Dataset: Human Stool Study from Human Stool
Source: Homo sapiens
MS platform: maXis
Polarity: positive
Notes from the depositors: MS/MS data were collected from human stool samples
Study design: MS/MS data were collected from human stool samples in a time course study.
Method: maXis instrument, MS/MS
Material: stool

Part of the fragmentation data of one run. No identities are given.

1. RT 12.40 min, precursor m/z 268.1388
| mz | Height |
| ----- | ----- |
| 174.104 | 10 |
| 179.063 | 10 |
| 188.087 | 32 |
| 194.084 | 14 |
| 195.091 | 49 |
| 196.094 | 20 |
| 197.106 | 23 |
| 201.091 | 12 |
| 202.098 | 53 |
| 203.108 | 37 |
| 204.114 | 18 |
| 205.125 | 14 |
| 207.092 | 14 |
| 208.093 | 16 |
| 209.107 | 32 |
| 210.118 | 11 |
| 211.122 | 17 |
| 214.098 | 13 |
| 216.097 | 26 |
| 217.120 | 20 |
| 218.117 | 11 |
| 219.142 | 14 |
| 222.114 | 13 |
| 223.101 | 21 |
| 224.116 | 47 |
| 229.131 | 10 |
| 230.108 | 25 |
| 231.141 | 16 |
| 232.139 | 10 |
| 238.129 | 100 |
| 239.129 | 11 |
| 254.138 | 11 |

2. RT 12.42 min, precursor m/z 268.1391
| mz | Height |
| ----- | ----- |
| 133.053 | 15 |
| 159.110 | 17 |
| 169.090 | 13 |
| 174.905 | 17 |
| 181.085 | 25 |
| 184.101 | 14 |
| 188.084 | 39 |
| 194.090 | 24 |
| 195.089 | 19 |
| 196.096 | 19 |
| 197.106 | 21 |
| 201.093 | 18 |
| 202.098 | 40 |
| 203.108 | 25 |
| 204.115 | 23 |
| 209.094 | 26 |
| 209.106 | 14 |
| 210.090 | 13 |
| 210.112 | 29 |
| 216.098 | 37 |
| 217.103 | 19 |
| 217.123 | 27 |
| 222.100 | 13 |
| 223.104 | 32 |
| 225.107 | 17 |
| 225.135 | 33 |
| 230.115 | 16 |
| 231.111 | 17 |
| 233.140 | 14 |
| 236.114 | 16 |
| 237.134 | 16 |
| 238.126 | 100 |

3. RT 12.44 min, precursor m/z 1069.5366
| mz | Height |
| ----- | ----- |
| 117.085 | 4 |
| 151.054 | 4 |
| 355.112 | 4 |
| 359.255 | 4 |
| 360.217 | 4 |
| 361.134 | 4 |
| 382.104 | 5 |
| 390.138 | 5 |
| 403.322 | 4 |
| 438.387 | 5 |
| 452.885 | 5 |
| 462.286 | 5 |
| 527.314 | 4 |
| 533.122 | 5 |
| 534.229 | 5 |
| 535.270 | 100 |
| 535.397 | 5 |
| 536.272 | 46 |
| 536.375 | 8 |
| 536.795 | 4 |
| 537.118 | 5 |
| 537.282 | 11 |
| 538.272 | 5 |
| 577.151 | 4 |
| 607.432 | 4 |
| 643.449 | 4 |
| 687.490 | 4 |
| 687.782 | 4 |
| 689.201 | 4 |
| 696.405 | 4 |
| 732.289 | 4 |
| 779.878 | 4 |
| 818.315 | 5 |
| 835.445 | 4 |
| 942.013 | 5 |
| 1066.201 | 4 |

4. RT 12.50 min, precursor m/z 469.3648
| mz | Height |
| ----- | ----- |
| 118.070 | 10 |
| 130.082 | 14 |
| 133.103 | 10 |
| 135.118 | 9 |
| 140.068 | 12 |
| 151.010 | 9 |
| 183.068 | 11 |
| 185.007 | 11 |
| 187.029 | 10 |
| 188.039 | 10 |
| 190.061 | 13 |
| 196.988 | 10 |
| 199.165 | 9 |
| 201.046 | 11 |
| 205.042 | 10 |
| 213.124 | 10 |
| 217.068 | 10 |
| 220.139 | 10 |
| 231.045 | 9 |
| 241.194 | 12 |
| 284.837 | 12 |
| 295.335 | 12 |
| 298.346 | 11 |
| 299.095 | 10 |
| 321.268 | 10 |
| 323.270 | 10 |
| 341.049 | 10 |
| 345.176 | 10 |
| 380.969 | 10 |
| 387.191 | 11 |
| 389.145 | 10 |
| 402.208 | 12 |
| 438.799 | 10 |
| 467.326 | 12 |
| 467.368 | 12 |
| 469.367 | 100 |

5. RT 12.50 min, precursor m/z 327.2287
| mz | Height |
| ----- | ----- |
| 97.061 | 12 |
| 101.069 | 10 |
| 111.115 | 11 |
| 115.961 | 10 |
| 117.984 | 12 |
| 118.964 | 10 |
| 121.100 | 10 |
| 123.116 | 10 |
| 125.092 | 12 |
| 137.089 | 14 |
| 139.109 | 10 |
| 150.976 | 11 |
| 151.098 | 12 |
| 151.152 | 12 |
| 162.965 | 14 |
| 173.145 | 11 |
| 175.150 | 13 |
| 177.877 | 12 |
| 180.172 | 12 |
| 198.184 | 15 |
| 213.081 | 13 |
| 216.896 | 11 |
| 221.099 | 10 |
| 222.114 | 10 |
| 222.867 | 11 |
| 233.061 | 15 |
| 240.118 | 10 |
| 257.074 | 13 |
| 261.067 | 12 |
| 263.896 | 12 |
| 264.903 | 13 |
| 265.051 | 11 |
| 265.097 | 11 |
| 271.201 | 11 |
| 325.219 | 13 |
| 327.231 | 100 |

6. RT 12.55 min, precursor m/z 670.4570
| mz | Height |
| ----- | ----- |
| 117.092 | 7 |
| 157.107 | 9 |
| 172.111 | 8 |
| 195.135 | 9 |
| 200.109 | 7 |
| 231.176 | 9 |
| 235.188 | 9 |
| 237.116 | 7 |
| 244.168 | 6 |
| 271.178 | 6 |
| 273.172 | 8 |
| 282.284 | 8 |
| 299.158 | 6 |
| 339.192 | 7 |
| 343.864 | 7 |
| 371.246 | 10 |
| 392.262 | 7 |
| 400.120 | 7 |
| 409.289 | 8 |
| 447.284 | 12 |
| 452.826 | 7 |
| 483.308 | 8 |
| 505.341 | 9 |
| 506.348 | 7 |
| 509.682 | 8 |
| 515.261 | 7 |
| 563.392 | 15 |
| 564.394 | 7 |
| 570.281 | 7 |
| 597.359 | 7 |
| 621.421 | 10 |
| 634.071 | 9 |
| 663.885 | 7 |
| 667.419 | 8 |
| 668.821 | 8 |
| 670.462 | 100 |

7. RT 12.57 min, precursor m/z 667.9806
| mz | Height |
| ----- | ----- |
| 79.888 | 25 |
| 108.088 | 24 |
| 116.085 | 28 |
| 117.093 | 41 |
| 157.105 | 47 |
| 157.126 | 27 |
| 175.133 | 100 |
| 175.160 | 31 |
| 184.980 | 25 |
| 186.122 | 28 |
| 191.994 | 26 |
| 198.078 | 25 |
| 215.036 | 24 |
| 215.141 | 24 |
| 233.169 | 28 |
| 234.171 | 38 |
| 248.981 | 24 |
| 255.144 | 26 |
| 301.212 | 27 |
| 343.231 | 45 |
| 355.180 | 27 |
| 369.806 | 24 |
| 378.105 | 24 |
| 389.255 | 48 |
| 390.261 | 27 |
| 402.469 | 24 |
| 407.364 | 25 |
| 431.866 | 28 |
| 447.290 | 60 |
| 486.022 | 26 |
| 503.309 | 25 |
| 505.340 | 55 |
| 506.337 | 27 |
| 546.433 | 28 |
| 563.389 | 47 |
| 621.416 | 35 |

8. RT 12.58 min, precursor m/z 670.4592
| mz | Height |
| ----- | ----- |
| 117.089 | 4 |
| 159.167 | 3 |
| 175.136 | 8 |
| 176.159 | 3 |
| 177.123 | 3 |
| 180.106 | 3 |
| 186.120 | 5 |
| 213.044 | 3 |
| 233.174 | 3 |
| 246.079 | 3 |
| 263.186 | 3 |
| 313.193 | 3 |
| 339.881 | 3 |
| 342.208 | 3 |
| 371.235 | 4 |
| 389.241 | 5 |
| 390.249 | 3 |
| 429.866 | 4 |
| 436.955 | 3 |
| 447.298 | 3 |
| 461.792 | 3 |
| 487.325 | 4 |
| 505.338 | 4 |
| 505.354 | 5 |
| 506.333 | 3 |
| 553.416 | 3 |
| 563.380 | 4 |
| 564.383 | 4 |
| 564.502 | 3 |
| 610.176 | 3 |
| 621.425 | 4 |
| 665.023 | 3 |
| 667.446 | 3 |
| 670.460 | 100 |

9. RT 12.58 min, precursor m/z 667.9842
| mz | Height |
| ----- | ----- |
| 108.088 | 31 |
| 121.015 | 28 |
| 137.062 | 27 |
| 145.103 | 28 |
| 157.106 | 54 |
| 175.131 | 75 |
| 177.123 | 35 |
| 178.103 | 33 |
| 186.119 | 46 |
| 208.904 | 27 |
| 233.171 | 44 |
| 283.273 | 29 |
| 327.227 | 27 |
| 331.211 | 40 |
| 334.792 | 32 |
| 343.854 | 29 |
| 354.241 | 27 |
| 389.254 | 100 |
| 416.130 | 27 |
| 445.266 | 38 |
| 447.302 | 60 |
| 447.396 | 28 |
| 448.299 | 53 |
| 482.174 | 29 |
| 505.334 | 69 |
| 506.349 | 42 |
| 547.394 | 33 |
| 563.381 | 46 |
| 564.371 | 32 |
| 577.365 | 43 |
| 621.415 | 36 |
| 631.957 | 30 |
| 648.048 | 33 |
| 665.442 | 49 |
| 665.480 | 27 |
| 666.121 | 28 |

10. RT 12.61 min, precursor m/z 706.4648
| mz | Height |
| ----- | ----- |
| 87.064 | 11 |
| 101.901 | 13 |
| 157.107 | 12 |
| 161.116 | 11 |
| 163.169 | 12 |
| 166.130 | 12 |
| 175.129 | 18 |
| 215.135 | 14 |
| 216.043 | 11 |
| 235.105 | 13 |
| 236.056 | 14 |
| 257.197 | 12 |
| 341.209 | 16 |
| 374.239 | 12 |
| 389.255 | 23 |
| 394.301 | 11 |
| 403.236 | 23 |
| 461.277 | 14 |
| 470.836 | 12 |
| 476.200 | 13 |
| 505.328 | 23 |
| 537.288 | 21 |
| 538.297 | 14 |
| 561.847 | 13 |
| 563.379 | 21 |
| 588.094 | 11 |
| 588.190 | 12 |
| 622.930 | 13 |
| 625.692 | 14 |
| 670.469 | 51 |
| 670.964 | 45 |
| 671.470 | 24 |
| 671.506 | 17 |
| 686.483 | 11 |
| 704.482 | 12 |
| 706.469 | 100 |

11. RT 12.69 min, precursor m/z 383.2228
| mz | Height |
| ----- | ----- |
| 91.053 | 6 |
| 97.097 | 6 |
| 105.067 | 6 |
| 109.991 | 7 |
| 114.096 | 8 |
| 114.974 | 6 |
| 121.102 | 11 |
| 123.041 | 6 |
| 138.997 | 6 |
| 139.111 | 8 |
| 153.057 | 13 |
| 161.985 | 6 |
| 173.019 | 6 |
| 181.155 | 7 |
| 184.882 | 6 |
| 187.029 | 8 |
| 191.077 | 7 |
| 195.112 | 6 |
| 210.157 | 7 |
| 212.063 | 7 |
| 215.030 | 11 |
| 220.104 | 7 |
| 220.216 | 6 |
| 231.961 | 6 |
| 235.044 | 7 |
| 235.191 | 8 |
| 237.020 | 7 |
| 271.053 | 7 |
| 303.301 | 7 |
| 313.313 | 7 |
| 324.054 | 9 |
| 327.169 | 7 |
| 338.347 | 9 |
| 343.116 | 6 |
| 377.119 | 6 |
| 383.225 | 100 |

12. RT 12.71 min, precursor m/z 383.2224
| mz | Height |
| ----- | ----- |
| 109.104 | 9 |
| 111.083 | 11 |
| 117.055 | 9 |
| 117.979 | 9 |
| 121.109 | 13 |
| 123.123 | 17 |
| 132.993 | 9 |
| 135.118 | 9 |
| 140.986 | 8 |
| 153.027 | 11 |
| 158.993 | 14 |
| 159.030 | 8 |
| 167.994 | 9 |
| 169.961 | 11 |
| 174.087 | 8 |
| 176.071 | 11 |
| 177.177 | 11 |
| 187.013 | 13 |
| 187.119 | 10 |
| 209.198 | 9 |
| 211.088 | 9 |
| 211.947 | 8 |
| 221.022 | 10 |
| 231.162 | 8 |
| 237.194 | 12 |
| 281.148 | 9 |
| 306.044 | 8 |
| 310.126 | 11 |
| 321.307 | 16 |
| 338.335 | 12 |
| 344.346 | 11 |
| 359.209 | 9 |
| 365.346 | 12 |
| 377.215 | 10 |
| 381.316 | 10 |
| 383.221 | 100 |
